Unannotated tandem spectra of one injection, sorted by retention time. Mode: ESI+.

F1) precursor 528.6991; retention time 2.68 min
95.047 26
97.027 20
123.074 20
197.134 21
249.100 21
365.113 21
397.197 21
423.165 22
451.166 30
462.680 22
471.188 39
480.179 30
489.210 31
490.186 28
490.672 24
499.182 69
499.675 24
501.180 64
508.181 32
508.675 21
517.193 100
517.698 59

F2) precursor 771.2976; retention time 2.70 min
105.031 9
121.065 11
127.036 5
138.089 6
180.103 4
224.107 77
225.106 13
231.052 6
242.117 9
243.121 4
368.137 6
476.130 5
476.160 8
494.164 10
512.175 18
513.173 8
530.135 5
530.188 63
531.188 15
532.183 4
548.205 4
771.296 100

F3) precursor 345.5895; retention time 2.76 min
105.032 73
106.035 20
159.000 17
170.996 20
201.009 27
219.017 30
224.105 100
226.980 16
234.040 22
237.030 16
243.165 17
244.994 27
256.991 23
261.029 14
269.001 17
279.033 56
283.012 14
287.012 37
312.094 14
314.088 15
329.028 22
335.062 25

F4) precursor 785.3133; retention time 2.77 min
105.032 6
120.123 4
121.064 19
127.041 6
145.048 7
150.091 4
152.108 7
224.108 52
225.108 6
242.116 7
339.034 4
382.149 4
508.181 5
544.142 5
544.204 52
545.207 13
546.201 4
562.221 6
563.217 4
631.306 4
783.374 4
785.311 100

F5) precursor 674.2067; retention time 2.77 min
121.066 6
185.097 3
195.083 4
203.072 4
208.980 3
213.092 14
214.090 3
215.097 3
224.105 9
225.108 4
302.096 3
375.138 2
426.144 3
444.172 3
450.104 3
451.107 7
460.106 3
468.151 3
496.111 4
630.201 9
631.222 8
674.207 100

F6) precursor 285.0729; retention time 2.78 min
111.117 13
121.095 13
159.079 10
175.037 14
182.992 7
189.005 7
189.053 7
191.942 9
197.010 12
230.931 6
232.957 7
233.067 6
234.947 8
237.078 7
245.087 9
246.910 7
247.075 7
262.946 15
267.110 13
269.928 22
283.080 8
285.070 100

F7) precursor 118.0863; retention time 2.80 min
96.989 7
118.086 100

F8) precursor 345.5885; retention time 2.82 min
105.034 46
125.061 19
158.104 16
195.016 16
207.063 27
224.110 100
226.050 19
226.977 31
236.045 17
243.045 28
261.027 19
269.003 55
286.988 16
287.009 26
288.014 22
303.083 30
305.056 16
308.886 17
316.115 18
329.017 25
343.086 32
344.078 19

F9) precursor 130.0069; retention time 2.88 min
86.016 23
97.007 52
102.012 30
115.017 24
116.001 25
117.056 25
118.008 15
127.013 22
130.009 100

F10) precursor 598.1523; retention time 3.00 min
131.045 5
177.029 12
211.075 6
214.048 6
233.042 6
243.015 6
257.025 5
273.056 100
274.059 18
275.066 8
288.069 7
306.070 11
337.112 14
451.103 13
503.801 5
505.106 5
579.995 7
580.131 24
581.130 11
581.164 12
582.136 6
598.145 24

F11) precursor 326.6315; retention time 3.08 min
89.022 26
183.114 28
185.071 33
189.064 34
193.085 30
199.113 38
203.077 29
213.084 44
218.087 33
219.088 46
227.065 25
228.092 34
230.100 27
231.097 35
237.094 56
243.095 40
246.106 63
252.103 54
253.086 57
265.091 96
274.096 100
283.098 37

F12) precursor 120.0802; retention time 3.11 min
88.021 5
95.009 7
96.993 3
97.994 4
105.041 8
115.007 5
120.080 100

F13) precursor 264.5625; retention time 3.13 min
77.036 8
84.962 9
98.975 8
105.033 100
116.986 9
119.095 8
120.976 8
151.005 7
158.995 8
173.013 7
177.007 50
191.021 26
192.028 18
195.020 11
199.014 8
202.990 13
219.019 36
224.104 71
225.108 17
237.023 10
245.001 14
263.009 27

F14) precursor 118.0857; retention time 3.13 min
96.997 5
118.086 100

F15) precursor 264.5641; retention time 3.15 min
95.047 7
98.974 20
105.033 100
142.966 5
149.014 4
158.998 16
173.015 14
177.007 28
191.024 27
202.987 12
209.014 5
219.017 13
220.997 14
224.106 50
225.066 6
225.108 12
226.114 9
243.100 9
244.995 29
245.075 7
262.945 6
263.004 21

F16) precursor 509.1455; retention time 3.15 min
105.031 14
192.032 5
224.105 60
225.110 12
229.084 4
237.023 5
242.116 44
243.122 13
245.071 5
251.068 11
258.061 5
264.098 21
280.068 5
289.052 12
298.078 6
354.093 5
426.150 28
460.135 36
468.165 100
469.160 12
484.125 16
502.135 13

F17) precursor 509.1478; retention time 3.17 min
105.034 20
167.997 17
203.180 21
218.766 18
224.106 45
232.287 17
236.117 19
242.117 29
245.061 44
246.093 18
250.105 17
264.115 21
281.077 20
289.053 100
384.733 17
398.104 17
426.155 62
460.122 38
468.159 53
468.660 17
476.651 29
502.127 18

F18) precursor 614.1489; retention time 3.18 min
130.053 9
131.047 10
177.031 20
189.053 12
190.993 9
201.057 12
231.043 9
249.037 45
251.031 14
258.033 15
258.090 8
259.095 10
273.058 100
274.059 19
289.050 34
306.076 12
307.081 9
451.098 12
521.112 9
580.145 29
581.142 9
614.148 85

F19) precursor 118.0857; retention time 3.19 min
96.993 7
100.993 11
118.084 100

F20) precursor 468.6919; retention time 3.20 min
130.064 17
256.093 6
264.092 6
273.089 6
276.086 5
289.054 5
300.071 5
323.054 4
327.139 5
342.825 5
350.134 4
373.044 4
396.132 4
404.174 4
406.165 4
422.825 5
446.176 5
449.864 6
451.684 5
454.656 5
467.179 6
468.693 100

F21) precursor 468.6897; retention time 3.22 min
145.104 9
165.089 8
215.067 9
232.099 8
233.092 9
295.135 8
302.129 8
309.187 8
355.103 11
373.948 8
395.655 8
413.487 8
415.108 11
419.255 9
424.908 10
431.223 9
434.197 10
438.283 9
447.214 9
454.703 11
460.684 8
468.691 100

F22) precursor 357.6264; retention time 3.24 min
127.031 27
128.064 5
132.051 5
149.057 5
157.020 5
161.079 6
175.043 5
177.055 16
186.106 29
189.055 38
230.094 100
231.102 9
253.904 5
255.103 6
257.115 22
262.917 5
281.120 7
283.098 8
291.011 5
299.125 25
299.185 5
355.281 7

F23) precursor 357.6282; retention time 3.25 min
123.079 6
127.031 31
153.021 4
159.047 7
177.053 12
186.106 24
189.054 20
198.042 5
216.082 5
230.095 100
231.097 9
232.079 5
255.098 13
257.112 13
265.085 10
281.115 15
282.129 4
299.130 42
300.139 8
336.700 5

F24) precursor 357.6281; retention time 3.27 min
127.032 9
128.033 11
163.079 6
177.021 6
177.059 6
186.104 30
187.036 10
189.050 30
190.057 7
203.067 11
213.056 12
222.871 6
230.096 100
231.102 13
231.841 7
232.091 9
241.086 6
257.112 12
281.116 22
283.084 8
299.126 18
300.130 12

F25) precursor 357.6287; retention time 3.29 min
127.033 32
168.994 14
186.107 21
187.040 14
189.025 13
189.051 34
209.031 17
230.095 100
237.027 13
241.083 26
272.937 14
281.086 13
281.117 21
282.124 14
283.102 29
299.126 18
312.887 16
322.352 15
322.883 16
322.935 13
326.044 13
353.042 14

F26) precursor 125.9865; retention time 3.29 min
84.941 14
84.960 100
102.972 26
120.979 22

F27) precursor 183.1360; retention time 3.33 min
95.087 14
113.962 15
119.084 10
127.044 20
128.060 10
131.970 14
133.983 12
136.022 12
141.948 15
142.983 27
143.989 10
156.143 17
158.966 18
159.048 16
159.968 100
160.034 12
169.034 11
169.101 10
171.072 10
172.961 11
176.978 29
183.136 80

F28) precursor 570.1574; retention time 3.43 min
94.065 9
131.049 14
147.042 22
159.043 9
176.073 8
177.031 29
180.048 12
226.051 29
245.063 7
275.052 23
306.076 14
330.062 8
331.055 8
337.108 8
404.094 100
405.090 21
406.096 7
552.086 8
552.150 60
553.144 16
567.241 37
568.249 7

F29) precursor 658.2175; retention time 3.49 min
327.164 9
371.151 18
389.158 9
405.172 9
415.147 8
423.182 10
449.169 28
467.176 31
468.186 8
483.169 9
483.208 9
485.183 95
486.187 19
503.193 19
563.219 10
589.196 40
590.195 10
607.199 12
617.191 35
618.200 9
635.201 100
636.209 34

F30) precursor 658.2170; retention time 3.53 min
311.133 9
371.145 10
373.132 6
389.167 11
405.175 7
407.152 6
441.190 8
449.166 9
467.175 21
485.136 7
485.186 39
486.191 8
499.200 6
589.194 27
590.197 11
607.208 9
617.186 20
618.198 7
635.201 100
636.207 26
637.204 10
658.215 12

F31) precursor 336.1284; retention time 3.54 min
79.055 67
98.974 100
169.088 67
177.054 91
179.064 82
189.112 64
196.114 88
209.135 76
211.086 64
237.974 79
248.019 67
268.883 61
269.061 73
276.990 70
286.902 73
294.056 82
295.099 64
295.899 85
302.113 88
308.918 88
332.222 61
334.123 61

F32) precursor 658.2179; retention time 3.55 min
324.116 15
337.119 22
371.155 40
372.158 16
395.154 16
407.165 19
412.163 17
424.136 16
437.156 16
441.207 20
452.985 20
458.831 15
467.185 26
485.183 59
486.185 20
501.221 16
571.172 17
589.196 20
593.687 22
617.193 33
635.212 100
636.209 24

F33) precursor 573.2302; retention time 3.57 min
97.028 6
147.044 5
185.137 3
201.989 3
211.084 3
217.156 6
333.142 3
337.668 4
373.061 3
398.071 3
412.051 3
450.265 4
451.186 5
459.199 12
460.205 5
469.229 8
489.562 3
508.608 4
520.513 4
529.242 4
555.168 4
573.230 100

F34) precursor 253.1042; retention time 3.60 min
94.038 7
121.060 12
123.034 11
124.045 11
137.056 57
159.111 9
164.079 9
176.984 9
179.069 23
182.990 10
211.012 9
211.945 11
216.923 6
216.947 6
218.067 8
231.930 7
232.936 11
233.935 9
234.941 39
235.159 8
238.115 7
253.104 100

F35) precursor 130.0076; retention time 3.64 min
78.997 100
97.008 42
99.009 35
106.989 74
120.023 48
122.017 34
125.001 35
126.972 26
127.008 43

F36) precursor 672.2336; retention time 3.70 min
383.145 9
395.192 10
407.188 9
413.205 17
421.170 8
437.183 9
439.179 16
457.191 33
481.193 13
499.194 13
500.200 8
507.175 13
525.178 18
545.205 32
585.203 11
587.223 11
603.208 9
621.225 9
631.208 22
632.213 11
649.216 100
650.219 23

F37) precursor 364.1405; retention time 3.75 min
98.972 51
116.986 47
179.081 30
220.094 33
229.101 74
232.094 44
238.101 34
241.099 62
249.099 40
259.107 92
263.096 81
268.117 32
271.114 100
272.100 75
280.113 66
281.115 42
289.126 63
293.114 49
301.132 38
302.106 67
310.140 29
341.127 37

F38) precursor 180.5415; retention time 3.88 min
109.028 7
115.006 5
134.008 7
135.077 5
139.009 5
154.079 7
157.962 7
158.015 8
159.969 6
160.026 15
163.135 10
166.039 9
168.038 7
169.033 100
174.993 11
178.034 8

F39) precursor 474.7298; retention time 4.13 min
133.835 2
229.091 3
265.056 3
277.181 3
285.265 3
320.149 4
332.127 2
339.652 5
355.159 5
358.675 3
409.226 3
437.243 3
445.716 3
459.721 5
459.781 3
460.219 3
461.225 5
465.709 3
466.214 8
467.738 4
473.207 5
474.728 100

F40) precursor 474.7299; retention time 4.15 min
158.107 2
204.056 1
205.193 1
214.099 2
236.895 2
253.163 2
310.124 2
318.126 1
319.104 2
336.089 2
355.160 2
395.186 2
408.181 2
411.194 2
459.725 5
460.751 3
465.693 2
465.726 9
466.235 3
467.225 2
473.207 2
474.729 100

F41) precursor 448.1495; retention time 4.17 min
127.039 16
177.004 42
189.008 19
194.077 19
219.019 33
261.028 28
276.106 16
279.037 21
279.125 19
306.114 25
323.200 16
324.117 20
325.179 17
387.138 16
395.413 16
396.106 40
396.142 100
396.652 42
397.153 23
417.144 19
426.157 95
426.669 35

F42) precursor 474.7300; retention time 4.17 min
161.058 10
163.034 7
220.086 7
224.094 7
250.979 9
263.724 7
266.322 7
280.066 9
288.126 8
303.982 11
321.655 8
369.204 9
385.972 8
397.696 9
411.206 10
412.178 8
415.045 8
424.201 8
460.743 17
465.723 20
466.239 11
474.728 100

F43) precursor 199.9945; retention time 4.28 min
106.993 14
124.992 11
134.942 9
137.121 10
145.099 13
153.001 13
155.978 16
158.000 32
158.967 20
160.123 13
162.137 16
167.030 11
169.940 18
175.970 10
176.014 18
176.982 29
177.951 12
181.136 10
191.065 10
193.994 18
194.054 16
199.994 100

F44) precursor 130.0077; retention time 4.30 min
94.008 86
97.006 100
99.005 27
100.946 43
102.011 37
106.980 75
118.012 67
119.006 59
122.022 37
127.010 61
130.007 59

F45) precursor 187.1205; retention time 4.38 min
129.064 14
154.020 11
156.961 8
157.957 8
163.003 8
163.931 7
187.120 100

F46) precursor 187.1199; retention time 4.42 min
99.116 13
134.944 10
141.129 17
144.040 16
144.982 11
155.044 7
155.091 7
159.106 9
163.002 8
163.936 10
172.972 14
176.036 15
177.046 17
181.950 8
187.121 100

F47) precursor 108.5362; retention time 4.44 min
87.006 34
89.508 11
89.527 13
90.948 11
93.481 6
95.013 18
95.515 13
98.295 11
98.511 100
98.613 11
99.704 5

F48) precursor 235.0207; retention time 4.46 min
99.985 8
116.988 8
134.961 8
154.077 7
161.171 11
179.067 10
190.902 9
192.976 8
194.117 14
203.940 9
219.120 7
225.073 12
228.960 8
229.994 9
235.022 100

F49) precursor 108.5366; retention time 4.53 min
87.007 100
98.021 44
105.015 61

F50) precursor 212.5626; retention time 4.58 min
84.957 17
90.952 23
95.087 22
98.988 17
142.074 16
143.993 56
145.000 22
151.113 22
160.199 40
167.012 30
168.012 100
168.077 26
169.034 46
173.058 24
178.037 62
179.964 20
187.043 19
198.107 22
200.036 38
201.050 31
201.251 30
202.019 18

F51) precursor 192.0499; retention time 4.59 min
100.958 4
128.064 9
135.042 7
136.998 7
143.018 7
160.033 11
160.093 5
160.205 8
161.049 6
163.150 6
169.034 91
169.179 10
171.035 8
178.039 100
181.043 13
183.903 8
184.054 7
186.052 8
187.040 15
190.050 32
192.051 24

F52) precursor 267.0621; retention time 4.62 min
115.007 82
147.043 61
153.161 76
198.962 91
202.027 79
205.194 48
210.096 61
211.110 79
212.934 67
213.161 64
216.969 88
218.956 55
248.938 36
249.046 85
255.085 61
259.134 61
262.066 51
263.049 51
265.154 100

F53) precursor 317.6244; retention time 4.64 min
97.992 10
155.053 11
187.036 10
187.071 10
189.126 13
216.089 13
216.112 10
217.094 18
217.127 9
220.094 10
229.099 22
230.086 10
234.090 22
238.105 57
243.094 20
252.101 50
261.101 11
264.106 13
274.097 13
283.100 100
291.094 12
295.115 29

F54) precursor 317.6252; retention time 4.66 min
135.082 11
155.051 8
194.100 10
202.078 14
208.093 9
216.091 13
217.099 12
218.092 9
220.096 10
221.102 9
222.084 12
229.099 27
230.108 9
238.105 43
239.096 9
243.096 21
247.113 9
252.102 39
253.095 9
265.087 9
283.103 100
286.103 12

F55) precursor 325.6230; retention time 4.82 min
95.010 63
98.973 63
123.079 50
147.004 44
148.983 46
168.043 46
203.023 44
209.073 51
229.022 43
235.017 44
267.086 49
268.082 44
273.097 73
274.935 43
282.094 100
294.026 47
297.113 54
301.096 50
303.083 53
315.077 54
319.948 49
323.148 47

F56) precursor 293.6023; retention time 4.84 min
81.036 14
95.015 26
116.005 12
135.039 12
158.967 19
161.060 12
167.001 12
187.054 14
189.055 15
191.060 14
193.055 20
209.056 12
216.089 13
219.136 14
220.093 14
239.083 29
249.081 16
259.050 17
270.084 12
277.102 12
282.094 100
291.083 15

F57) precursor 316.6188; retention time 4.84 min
95.013 5
149.060 11
229.096 5
251.101 5
260.099 6
268.096 6
273.086 8
282.095 100
283.094 4
285.101 5
291.097 5
294.104 15
305.115 4

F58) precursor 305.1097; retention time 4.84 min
81.030 19
120.075 13
134.058 25
159.121 14
187.151 15
207.963 17
214.071 23
219.083 18
223.041 17
224.076 14
235.062 17
251.082 25
252.070 15
257.099 17
262.185 14
265.096 19
274.101 15
282.092 100
291.099 24
292.122 17
294.107 50
302.093 18

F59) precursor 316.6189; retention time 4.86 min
149.062 8
150.066 4
199.083 4
207.085 6
216.088 7
260.099 11
265.072 4
268.096 5
273.090 5
282.093 100
283.097 11
291.108 6
294.102 23

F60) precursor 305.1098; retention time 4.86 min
95.011 40
134.061 26
185.071 21
202.033 21
208.053 22
215.082 34
222.102 23
230.897 21
235.012 21
237.057 23
237.085 23
259.090 29
264.077 26
266.097 21
268.104 30
271.049 33
273.086 26
282.096 100
288.078 34
289.086 21
292.115 23
303.107 34

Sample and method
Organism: Citrus sinensis
Instrument: maXis 4G
Study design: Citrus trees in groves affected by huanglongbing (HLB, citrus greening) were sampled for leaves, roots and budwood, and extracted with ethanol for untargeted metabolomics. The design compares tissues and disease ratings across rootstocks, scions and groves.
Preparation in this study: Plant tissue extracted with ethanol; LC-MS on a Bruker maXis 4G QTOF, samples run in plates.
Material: Roots
Hlb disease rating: 3.5
Genotype: rootstock: Sour Orange
Health: Sick
Strain: Parson Brown
Title: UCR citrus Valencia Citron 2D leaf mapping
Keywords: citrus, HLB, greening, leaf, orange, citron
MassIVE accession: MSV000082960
